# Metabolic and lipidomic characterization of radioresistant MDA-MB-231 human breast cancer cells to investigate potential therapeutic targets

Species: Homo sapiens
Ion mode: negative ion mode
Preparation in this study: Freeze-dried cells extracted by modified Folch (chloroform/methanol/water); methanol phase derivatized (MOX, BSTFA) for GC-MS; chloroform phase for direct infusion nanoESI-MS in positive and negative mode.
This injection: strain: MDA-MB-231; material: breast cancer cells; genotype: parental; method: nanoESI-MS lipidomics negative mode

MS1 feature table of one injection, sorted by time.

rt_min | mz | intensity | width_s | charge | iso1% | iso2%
0.52 | 633.5 | 2.1e3 | 5 | - | - | -
0.52 | 583.1 | 5.3e3 | 11 | - | - | -
0.52 | 818.6 | 5.1e3 | 1 | - | - | -
0.52 | 613.1 | 4.0e3 | 8 | - | - | -
0.52 | 809.5 | 3.6e3 | 18 | - | - | -
0.52 | 837.5 | 2.9e3 | 11 | - | - | -
0.52 | 750.5 | 2.8e3 | 3 | - | - | -
0.52 | 512.1 | 2.8e3 | 10 | - | - | -
0.52 | 716.5 | 2.7e3 | 3 | - | - | -
0.52 | 551.8 | 2.6e3 | 4 | - | - | -
0.52 | 599.1 | 2.4e3 | 11 | - | - | -
0.52 | 581.6 | 2.3e3 | 2 | - | - | -
0.52 | 720.6 | 2.2e3 | 7 | - | - | -
0.52 | 539.2 | 5.4e3 | 8 | - | - | -
0.52 | 608.0 | 5.0e3 | 3 | - | - | -
0.52 | 567.2 | 4.4e3 | 5 | - | - | -
0.52 | 761.7 | 4.1e3 | 1 | - | - | -
0.52 | 863.2 | 2.6e3 | 1 | - | - | -
0.53 | 551.3 | 2.5e3 | 1 | - | - | -
0.53 | 723.6 | 2.2e3 | 3 | - | - | -
0.53 | 646.1 | 2.2e3 | 1 | - | - | -
0.53 | 1066.0 | 3.2e3 | 7 | - | - | -
0.53 | 593.4 | 3.1e3 | 2 | - | - | -
0.53 | 508.6 | 2.8e3 | 2 | - | - | -
0.53 | 623.1 | 2.7e3 | 16 | - | - | -
0.53 | 484.3 | 2.4e3 | 6 | - | - | -
0.53 | 865.6 | 2.1e3 | 5 | - | - | -
0.53 | 612.1 | 4.8e3 | 5 | - | - | -
0.53 | 534.5 | 4.3e3 | 2 | - | - | -
0.53 | 606.9 | 3.9e3 | 7 | - | - | -
0.53 | 566.9 | 3.7e3 | 3 | - | - | -
0.53 | 591.2 | 3.3e3 | 7 | - | - | -
0.53 | 581.6 | 3.0e3 | 8 | - | - | -
0.53 | 1063.9 | 2.6e3 | 9 | - | - | -
0.53 | 889.7 | 2.6e3 | 2 | - | - | -
0.53 | 792.4 | 2.6e3 | 5 | - | - | -
0.53 | 764.5 | 2.5e3 | 6 | 1 | 76 | -
0.53 | 638.7 | 2.2e3 | 2 | - | - | -
0.53 | 599.3 | 2.2e3 | 9 | - | - | -
0.53 | 1042.6 | 2.2e3 | 6 | - | - | -
0.53 | 623.6 | 2.1e3 | 1 | - | - | -
0.53 | 762.4 | 3.0e3 | 10 | - | - | -
0.53 | 1065.7 | 2.9e3 | 12 | - | - | -
0.53 | 577.1 | 2.7e3 | 5 | - | - | -
0.53 | 581.1 | 2.7e3 | 11 | - | - | -
0.53 | 792.2 | 2.1e3 | 1 | - | - | -
0.53 | 558.7 | 5.3e3 | 5 | - | - | -
0.53 | 889.5 | 2.7e3 | 5 | - | - | -
0.53 | 624.2 | 2.5e3 | 4 | - | - | -
0.53 | 548.1 | 2.5e3 | 7 | - | - | -
0.54 | 586.5 | 5.0e3 | 1 | - | - | -
0.54 | 589.1 | 3.5e3 | 12 | - | - | -
0.54 | 594.8 | 3.5e3 | 1 | - | - | -
0.54 | 606.4 | 3.3e3 | 1 | - | - | -
0.54 | 550.5 | 2.7e3 | 3 | - | - | -
0.54 | 844.3 | 2.5e3 | 4 | - | - | -
0.54 | 773.7 | 2.3e3 | 5 | - | - | -
0.54 | 858.7 | 2.2e3 | 1 | - | - | -
0.54 | 592.0 | 5.0e3 | 7 | - | - | -
0.54 | 640.0 | 3.3e3 | 12 | - | - | -
0.54 | 836.7 | 3.2e3 | 1 | - | - | -
0.54 | 831.7 | 2.8e3 | 5 | - | - | -
0.54 | 1064.3 | 2.8e3 | 5 | - | - | -
0.54 | 614.2 | 2.8e3 | 1 | - | - | -
0.54 | 816.3 | 2.5e3 | 6 | - | - | -
0.54 | 862.8 | 2.4e3 | 1 | - | - | -
0.54 | 762.7 | 2.3e3 | 5 | - | - | -
0.54 | 883.6 | 2.2e3 | 1 | - | - | -
0.54 | 833.6 | 4.2e3 | 6 | - | - | -
0.54 | 534.3 | 3.8e3 | 8 | - | - | -
0.54 | 579.1 | 3.2e3 | 4 | - | - | -
0.54 | 719.5 | 3.0e3 | 3 | - | - | -
0.54 | 722.6 | 2.7e3 | 4 | - | - | -
0.54 | 778.4 | 2.3e3 | 6 | - | - | -
0.54 | 818.3 | 5.6e3 | 3 | - | - | -
0.54 | 790.4 | 4.6e3 | 10 | - | - | -
0.54 | 580.2 | 4.0e3 | 10 | - | - | -
0.54 | 597.1 | 4.0e3 | 10 | - | - | -
0.54 | 747.3 | 3.3e3 | 1 | - | - | -
0.54 | 510.3 | 3.3e3 | 7 | - | - | -
0.54 | 862.6 | 2.9e3 | 6 | - | - | -
0.54 | 1013.6 | 2.5e3 | 7 | - | - | -
0.54 | 539.8 | 2.3e3 | 2 | - | - | -
0.54 | 888.3 | 2.3e3 | 1 | - | - | -
0.54 | 1034.5 | 2.3e3 | 8 | - | - | -
0.54 | 1089.5 | 2.2e3 | 2 | - | - | -
0.54 | 596.4 | 4.9e3 | 1 | - | - | -
0.54 | 748.6 | 4.8e3 | 4 | - | - | -
0.54 | 757.9 | 4.1e3 | 6 | - | - | -
0.54 | 640.0 | 3.8e3 | 8 | - | - | -
0.54 | 642.1 | 3.1e3 | 7 | - | - | -
0.54 | 775.6 | 3.1e3 | 4 | - | - | -
0.54 | 510.4 | 2.9e3 | 1 | - | - | -
0.54 | 623.4 | 2.6e3 | 9 | - | - | -
0.54 | 845.6 | 2.4e3 | 2 | - | - | -
0.54 | 872.5 | 2.4e3 | 2 | - | - | -
0.55 | 576.2 | 4.3e3 | 2 | - | - | -
0.55 | 618.3 | 3.5e3 | 4 | - | - | -
0.55 | 746.5 | 2.9e3 | 3 | - | - | -
0.55 | 864.3 | 2.1e3 | 2 | - | - | -
0.55 | 559.9 | 3.9e3 | 6 | - | - | -
0.55 | 615.5 | 3.5e3 | 1 | - | - | -
0.55 | 805.3 | 3.2e3 | 3 | - | - | -
0.55 | 581.2 | 2.9e3 | 2 | - | - | -
0.55 | 888.6 | 4.1e3 | 6 | - | - | -
0.55 | 861.5 | 4.0e3 | 5 | - | - | -
0.55 | 597.3 | 3.8e3 | 6 | - | - | -
0.55 | 577.3 | 3.4e3 | 9 | - | - | -
0.55 | 598.1 | 3.2e3 | 6 | - | - | -
0.55 | 576.4 | 2.8e3 | 2 | - | - | -
0.55 | 630.2 | 2.8e3 | 12 | - | - | -
0.55 | 820.4 | 2.5e3 | 7 | 1 | 60 | -
0.55 | 606.3 | 2.5e3 | 1 | - | - | -
0.55 | 1062.2 | 2.3e3 | 2 | - | - | -
0.55 | 911.6 | 2.3e3 | 5 | - | - | -
0.55 | 863.6 | 5.0e3 | 3 | - | - | -
0.55 | 509.3 | 4.3e3 | 2 | - | - | -
0.55 | 590.0 | 3.9e3 | 7 | - | - | -
0.55 | 598.3 | 2.7e3 | 7 | - | - | -
0.55 | 592.7 | 2.5e3 | 5 | - | - | -
0.55 | 590.8 | 2.4e3 | 2 | - | - | -
0.55 | 630.4 | 2.3e3 | 2 | - | - | -
0.55 | 507.2 | 2.3e3 | 7 | - | - | -
0.55 | 639.4 | 2.2e3 | 1 | - | - | -
0.55 | 791.6 | 2.1e3 | 1 | - | - | -
0.56 | 611.3 | 5.5e3 | 7 | - | - | -
0.56 | 509.1 | 5.3e3 | 11 | - | - | -
0.56 | 511.0 | 4.6e3 | 9 | - | - | -
0.56 | 592.2 | 4.4e3 | 6 | - | - | -
0.56 | 556.7 | 3.3e3 | 8 | - | - | -
0.56 | 749.5 | 2.8e3 | 7 | - | - | -
0.56 | 746.6 | 2.4e3 | 5 | - | - | -
0.56 | 789.3 | 5.5e3 | 7 | - | - | -
0.56 | 789.3 | 5.4e3 | 12 | - | - | -
0.56 | 578.1 | 5.4e3 | 7 | - | - | -
0.56 | 834.5 | 3.8e3 | 6 | - | - | -
0.56 | 613.6 | 3.2e3 | 6 | - | - | -
0.56 | 590.9 | 3.2e3 | 7 | - | - | -
0.56 | 617.1 | 3.1e3 | 3 | - | - | -
0.56 | 1012.4 | 2.9e3 | 6 | - | - | -
0.56 | 1063.7 | 2.6e3 | 1 | - | - | -
0.56 | 647.9 | 2.3e3 | 7 | - | - | -
0.56 | 590.2 | 4.5e3 | 11 | - | - | -
0.56 | 614.1 | 4.0e3 | 6 | - | - | -
0.56 | 1065.3 | 3.0e3 | 14 | - | - | -
0.56 | 640.9 | 2.8e3 | 8 | - | - | -
0.56 | 812.4 | 2.5e3 | 6 | - | - | -
0.56 | 819.7 | 2.4e3 | 1 | - | - | -
0.56 | 648.3 | 2.1e3 | 7 | - | - | -
0.56 | 750.6 | 3.2e3 | 6 | - | - | -
0.56 | 835.1 | 2.8e3 | 3 | - | - | -
0.56 | 789.1 | 3.9e3 | 1 | - | - | -
0.56 | 593.2 | 3.6e3 | 10 | - | - | -
0.56 | 810.4 | 3.6e3 | 8 | 1 | 69 | -
0.56 | 1065.3 | 2.6e3 | 6 | - | - | -
0.56 | 838.5 | 2.4e3 | 5 | 1 | 72 | -
0.56 | 766.5 | 2.4e3 | 7 | - | - | -
0.56 | 598.9 | 2.4e3 | 1 | - | - | -
0.56 | 838.2 | 2.2e3 | 1 | 1 | 80 | -
0.56 | 811.1 | 2.2e3 | 4 | - | - | -
0.57 | 784.1 | 3.9e3 | 10 | - | - | -
0.57 | 626.2 | 3.1e3 | 7 | 1 | 63 | -
0.57 | 1040.6 | 3.0e3 | 8 | - | - | -
0.57 | 883.6 | 2.9e3 | 3 | - | - | -
0.57 | 578.8 | 2.7e3 | 2 | - | - | -
0.57 | 775.6 | 2.7e3 | 5 | - | - | -
0.57 | 1037.9 | 2.5e3 | 13 | - | - | -
0.57 | 748.6 | 4.5e3 | 5 | - | - | -
0.57 | 617.0 | 3.6e3 | 7 | - | - | -
0.57 | 1067.3 | 3.0e3 | 10 | - | - | -
0.57 | 1088.6 | 2.7e3 | 12 | 1 | 66 | -
0.57 | 804.4 | 2.7e3 | 6 | - | - | -
0.57 | 844.4 | 2.3e3 | 7 | - | - | -
0.57 | 608.8 | 5.3e3 | 9 | - | - | -
0.57 | 539.1 | 4.8e3 | 3 | - | - | -
0.57 | 550.2 | 4.5e3 | 8 | - | - | -
0.57 | 579.2 | 3.4e3 | 11 | - | - | -
0.57 | 630.8 | 3.3e3 | 3 | - | - | -
0.57 | 1043.7 | 2.4e3 | 5 | - | - | -
0.57 | 641.3 | 2.4e3 | 10 | - | - | -
0.57 | 620.2 | 2.2e3 | 6 | - | - | -
0.57 | 747.6 | 5.5e3 | 6 | - | - | -
0.57 | 595.3 | 5.5e3 | 2 | - | - | -
0.57 | 819.4 | 4.3e3 | 6 | - | - | -
0.57 | 606.4 | 3.4e3 | 6 | - | - | -
0.57 | 746.6 | 3.3e3 | 6 | - | - | -
0.57 | 632.3 | 3.1e3 | 12 | - | - | -
0.57 | 889.6 | 3.0e3 | 3 | - | - | -
0.57 | 567.7 | 2.6e3 | 1 | - | - | -
0.57 | 624.4 | 2.5e3 | 1 | - | - | -
0.57 | 808.8 | 4.6e3 | 4 | - | - | -
0.57 | 1066.4 | 4.0e3 | 5 | - | - | -
0.57 | 1068.2 | 3.0e3 | 13 | 1 | 67 | -
0.57 | 1012.6 | 2.8e3 | 5 | - | - | -
0.57 | 533.2 | 2.6e3 | 9 | - | - | -
0.57 | 600.8 | 2.3e3 | 2 | - | - | -
0.57 | 777.4 | 2.1e3 | 6 | - | - | -
0.58 | 606.9 | 4.4e3 | 7 | - | - | -
0.58 | 807.1 | 4.0e3 | 2 | - | - | -
0.58 | 580.2 | 4.0e3 | 6 | - | - | -
0.58 | 592.4 | 3.6e3 | 1 | - | - | -
0.58 | 1063.2 | 2.7e3 | 8 | - | - | -
0.58 | 791.4 | 2.6e3 | 7 | - | - | -
0.58 | 511.6 | 2.6e3 | 1 | - | - | -
0.58 | 642.0 | 2.5e3 | 1 | - | - | -
0.58 | 635.0 | 2.5e3 | 10 | - | - | -
0.58 | 764.5 | 2.4e3 | 4 | - | - | -
0.58 | 512.2 | 2.4e3 | 9 | - | - | -
0.58 | 758.7 | 2.3e3 | 1 | - | - | -
0.58 | 1041.0 | 2.3e3 | 3 | - | - | -
0.58 | 757.6 | 2.9e3 | 4 | - | - | -
0.58 | 762.3 | 2.8e3 | 5 | - | - | -
0.58 | 606.1 | 2.8e3 | 3 | - | - | -
0.58 | 548.9 | 2.1e3 | 6 | - | - | -
0.58 | 577.4 | 3.4e3 | 3 | - | - | -
0.58 | 631.1 | 3.2e3 | 4 | - | - | -
0.58 | 1095.8 | 3.2e3 | 3 | - | - | -
0.58 | 1068.6 | 2.9e3 | 3 | 1 | 68 | -
0.58 | 569.4 | 2.9e3 | 4 | - | - | -
0.58 | 510.2 | 2.9e3 | 2 | - | - | -
0.58 | 557.2 | 3.3e3 | 2 | - | - | -
0.58 | 649.1 | 2.7e3 | 5 | - | - | -
0.58 | 722.4 | 2.5e3 | 4 | - | - | -
0.58 | 626.6 | 2.4e3 | 1 | - | - | -
0.59 | 888.2 | 3.8e3 | 3 | - | - | -
0.59 | 540.1 | 3.6e3 | 7 | - | - | -
0.59 | 805.4 | 3.2e3 | 5 | - | - | -
0.59 | 575.7 | 3.1e3 | 3 | - | - | -
0.59 | 1014.6 | 2.7e3 | 1 | - | - | -
0.59 | 633.1 | 2.6e3 | 12 | - | - | -
0.59 | 628.1 | 2.3e3 | 5 | - | - | -
0.59 | 847.6 | 2.2e3 | 1 | - | - | -
0.59 | 484.2 | 2.7e3 | 3 | - | - | -
0.59 | 1041.5 | 2.7e3 | 9 | 1 | 67 | -
0.59 | 1041.1 | 2.7e3 | 4 | 1 | 86 | -
0.59 | 1038.4 | 2.7e3 | 7 | - | - | -
0.59 | 614.5 | 2.4e3 | 1 | - | - | -
0.59 | 1069.1 | 2.3e3 | 1 | - | - | -
0.59 | 569.2 | 3.3e3 | 10 | - | - | -
0.59 | 632.8 | 2.7e3 | 8 | - | - | -
0.59 | 1014.5 | 2.2e3 | 5 | - | - | -
0.59 | 567.1 | 4.6e3 | 8 | - | - | -
0.59 | 836.5 | 4.0e3 | 9 | - | - | -
0.59 | 1067.5 | 3.6e3 | 5 | 1 | 73 | -
0.59 | 806.1 | 3.0e3 | 7 | - | - | -
0.59 | 640.4 | 2.5e3 | 6 | - | - | -
0.59 | 551.7 | 2.4e3 | 5 | - | - | -
0.59 | 637.1 | 2.2e3 | 10 | - | - | -
0.59 | 749.0 | 2.1e3 | 2 | - | - | -
0.59 | 612.1 | 5.0e3 | 7 | - | - | -
0.59 | 576.1 | 4.2e3 | 5 | - | - | -
0.59 | 614.3 | 3.2e3 | 10 | - | - | -
0.59 | 626.2 | 2.8e3 | 4 | - | - | -
0.59 | 774.8 | 2.6e3 | 1 | - | - | -
0.59 | 862.4 | 2.6e3 | 5 | - | - | -
0.59 | 1065.1 | 2.5e3 | 14 | - | - | -
0.59 | 1056.4 | 2.2e3 | 3 | - | - | -
0.60 | 806.4 | 3.0e3 | 8 | - | - | -
0.60 | 749.6 | 2.8e3 | 4 | - | - | -
0.60 | 1038.9 | 2.3e3 | 5 | - | - | -
0.60 | 873.7 | 2.2e3 | 2 | - | - | -
0.60 | 613.2 | 3.8e3 | 6 | - | - | -
0.60 | 864.6 | 3.2e3 | 8 | - | - | -
0.60 | 1066.7 | 2.8e3 | 8 | - | - | -
0.60 | 792.4 | 2.4e3 | 5 | - | - | -
0.60 | 889.3 | 2.3e3 | 1 | - | - | -
0.60 | 1061.1 | 2.2e3 | 1 | - | - | -
0.60 | 837.0 | 2.1e3 | 2 | - | - | -
0.60 | 911.6 | 2.1e3 | 2 | - | - | -
0.60 | 539.1 | 5.5e3 | 5 | 1 | 40 | -
0.60 | 759.5 | 5.0e3 | 2 | - | - | -
0.60 | 595.9 | 4.4e3 | 3 | - | - | -
0.60 | 613.1 | 4.0e3 | 7 | - | - | -
0.60 | 550.1 | 3.9e3 | 5 | - | - | -
0.60 | 567.3 | 3.8e3 | 2 | - | - | -
0.60 | 591.2 | 3.0e3 | 8 | - | - | -
0.60 | 581.2 | 3.0e3 | 6 | - | - | -
0.60 | 716.5 | 2.7e3 | 5 | - | - | -
0.60 | 1013.6 | 2.2e3 | 2 | - | - | -
0.60 | 846.5 | 2.2e3 | 5 | - | - | -
0.60 | 835.7 | 5.6e3 | 2 | - | - | -
0.60 | 818.4 | 5.0e3 | 5 | - | - | -
0.60 | 552.3 | 3.7e3 | 9 | 1 | 47 | -
0.60 | 551.2 | 3.6e3 | 7 | - | - | -
0.60 | 888.8 | 3.4e3 | 1 | - | - | -
0.60 | 607.4 | 3.2e3 | 1 | - | - | -
0.60 | 1038.7 | 2.8e3 | 8 | - | - | -
0.60 | 774.5 | 2.7e3 | 7 | - | - | -
0.60 | 883.6 | 2.7e3 | 5 | 1 | 78 | -
0.60 | 811.6 | 2.5e3 | 7 | - | - | -
0.60 | 630.5 | 2.4e3 | 3 | - | - | -
0.60 | 1063.9 | 2.3e3 | 4 | - | - | -
0.60 | 773.6 | 2.3e3 | 5 | - | - | -
0.61 | 790.5 | 5.1e3 | 7 | 1 | 41 | -
0.61 | 792.6 | 2.7e3 | 6 | 1 | 72 | -
0.61 | 777.5 | 2.6e3 | 3 | - | - | -
0.61 | 861.8 | 2.6e3 | 2 | - | - | -
0.61 | 1063.4 | 2.5e3 | 4 | - | - | -
0.61 | 820.5 | 2.5e3 | 4 | - | - | -
0.61 | 635.0 | 2.4e3 | 9 | - | - | -
0.61 | 1040.4 | 2.3e3 | 4 | - | - | -
0.61 | 721.6 | 2.2e3 | 4 | - | - | -
0.61 | 821.5 | 2.2e3 | 3 | 1 | 70 | -
0.61 | 560.5 | 3.8e3 | 5 | - | - | -
0.61 | 757.9 | 3.5e3 | 2 | - | - | -
0.61 | 578.5 | 3.3e3 | 3 | - | - | -
0.61 | 806.6 | 3.1e3 | 2 | - | - | -
0.61 | 508.5 | 3.0e3 | 3 | - | - | -
0.61 | 630.3 | 3.0e3 | 6 | - | - | -
0.61 | 631.2 | 2.5e3 | 2 | - | - | -
0.61 | 818.5 | 4.7e3 | 4 | - | - | -
0.61 | 583.4 | 4.6e3 | 8 | - | - | -
0.61 | 758.5 | 3.4e3 | 1 | - | - | -
0.61 | 837.6 | 2.8e3 | 8 | - | - | -
0.61 | 618.4 | 2.7e3 | 4 | - | - | -
0.61 | 509.9 | 2.5e3 | 3 | - | - | -
0.61 | 1042.5 | 2.4e3 | 4 | - | - | -
0.61 | 830.4 | 2.3e3 | 5 | - | - | -
0.61 | 1062.3 | 2.3e3 | 4 | - | - | -
0.61 | 1060.3 | 2.2e3 | 5 | - | - | -
0.61 | 600.5 | 2.1e3 | 1 | - | - | -
0.61 | 644.1 | 2.1e3 | 2 | - | - | -
0.61 | 784.1 | 4.2e3 | 8 | - | - | -
0.61 | 615.2 | 3.1e3 | 5 | - | - | -
0.61 | 805.7 | 3.0e3 | 3 | - | - | -
0.61 | 607.6 | 2.8e3 | 3 | - | - | -
0.61 | 750.3 | 2.5e3 | 3 | - | - | -
0.62 | 861.6 | 4.3e3 | 5 | - | - | -
0.62 | 590.2 | 4.3e3 | 4 | - | - | -
0.62 | 810.7 | 3.6e3 | 6 | - | - | -
0.62 | 534.2 | 2.9e3 | 2 | - | - | -
0.62 | 620.2 | 2.6e3 | 3 | - | - | -
0.62 | 549.3 | 2.3e3 | 10 | - | - | -
0.62 | 638.2 | 2.3e3 | 3 | - | - | -
0.62 | 863.7 | 5.6e3 | 3 | - | - | -
0.62 | 567.7 | 4.2e3 | 2 | - | - | -
0.62 | 812.6 | 3.3e3 | 3 | - | - | -
0.62 | 540.3 | 3.1e3 | 7 | - | - | -
0.62 | 832.4 | 3.0e3 | 11 | - | - | -
0.62 | 1063.0 | 2.3e3 | 1 | - | - | -
0.62 | 732.4 | 2.2e3 | 12 | - | - | -
0.62 | 833.6 | 3.6e3 | 7 | - | - | -
0.62 | 1068.4 | 3.4e3 | 9 | - | - | -
0.62 | 886.2 | 3.2e3 | 2 | - | - | -
0.62 | 598.4 | 2.9e3 | 2 | - | - | -
0.62 | 791.5 | 2.7e3 | 4 | - | - | -
0.62 | 631.2 | 2.5e3 | 2 | - | - | -
0.62 | 1041.7 | 2.5e3 | 6 | - | - | -
0.62 | 1066.1 | 2.4e3 | 2 | - | - | -
0.62 | 581.6 | 2.4e3 | 3 | - | - | -
0.62 | 762.5 | 2.3e3 | 4 | - | - | -
0.62 | 1042.0 | 2.2e3 | 3 | - | - | -
0.62 | 1031.2 | 2.1e3 | 2 | 1 | 70 | -
0.62 | 751.5 | 2.1e3 | 5 | - | - | -
0.62 | 840.5 | 2.1e3 | 5 | - | - | -
0.62 | 586.6 | 5.3e3 | 2 | - | - | -
0.62 | 539.3 | 4.9e3 | 3 | - | - | -
0.62 | 600.0 | 3.1e3 | 9 | - | - | -
0.62 | 624.2 | 2.4e3 | 8 | - | - | -
0.62 | 624.4 | 2.3e3 | 4 | - | - | -
0.62 | 838.5 | 2.3e3 | 2 | - | - | -
0.62 | 609.9 | 5.3e3 | 3 | - | - | -
0.62 | 582.7 | 5.0e3 | 8 | - | - | -
0.62 | 776.7 | 3.2e3 | 4 | - | - | -
0.62 | 568.7 | 3.1e3 | 1 | - | - | -
0.62 | 806.6 | 3.0e3 | 3 | - | - | -
0.62 | 642.2 | 2.5e3 | 2 | - | - | -
0.62 | 830.9 | 2.2e3 | 3 | - | - | -
0.63 | 808.4 | 4.6e3 | 7 | - | - | -
0.63 | 612.3 | 4.5e3 | 5 | - | - | -
0.63 | 864.7 | 4.3e3 | 4 | 1 | 48 | -
0.63 | 819.5 | 3.3e3 | 5 | - | - | -
0.63 | 576.3 | 3.1e3 | 2 | - | - | -
0.63 | 640.2 | 2.8e3 | 5 | 1 | 64 | -
0.63 | 1062.5 | 2.7e3 | 2 | - | - | -
0.63 | 636.1 | 2.5e3 | 5 | - | - | -
0.63 | 510.1 | 2.4e3 | 2 | - | - | -
0.63 | 622.3 | 2.4e3 | 11 | - | - | -
0.63 | 642.4 | 2.4e3 | 2 | - | - | -
0.63 | 778.5 | 2.3e3 | 6 | - | - | -
0.63 | 1070.3 | 2.2e3 | 2 | - | - | -
0.63 | 761.5 | 4.9e3 | 6 | - | - | -
0.63 | 810.3 | 3.5e3 | 10 | - | - | -
0.63 | 600.2 | 3.5e3 | 8 | - | - | -
0.63 | 633.4 | 2.6e3 | 5 | - | - | -
0.63 | 1064.7 | 2.5e3 | 2 | - | - | -
0.63 | 637.5 | 2.3e3 | 2 | - | - | -
0.63 | 1065.0 | 2.3e3 | 2 | - | - | -
0.63 | 805.6 | 3.9e3 | 6 | - | - | -
0.63 | 836.6 | 3.8e3 | 3 | - | - | -
0.63 | 835.8 | 3.7e3 | 1 | - | - | -
0.63 | 580.3 | 3.6e3 | 3 | - | - | -
0.63 | 776.5 | 3.5e3 | 5 | 1 | 67 | -
0.63 | 831.8 | 3.1e3 | 4 | 1 | 82 | -
0.63 | 790.0 | 3.0e3 | 2 | - | - | -
0.63 | 579.5 | 2.7e3 | 4 | - | - | -
0.63 | 1088.7 | 2.4e3 | 6 | - | - | -
0.63 | 804.3 | 2.3e3 | 3 | - | - | -
0.63 | 654.5 | 2.2e3 | 8 | - | - | -
0.63 | 621.3 | 2.1e3 | 2 | - | - | -
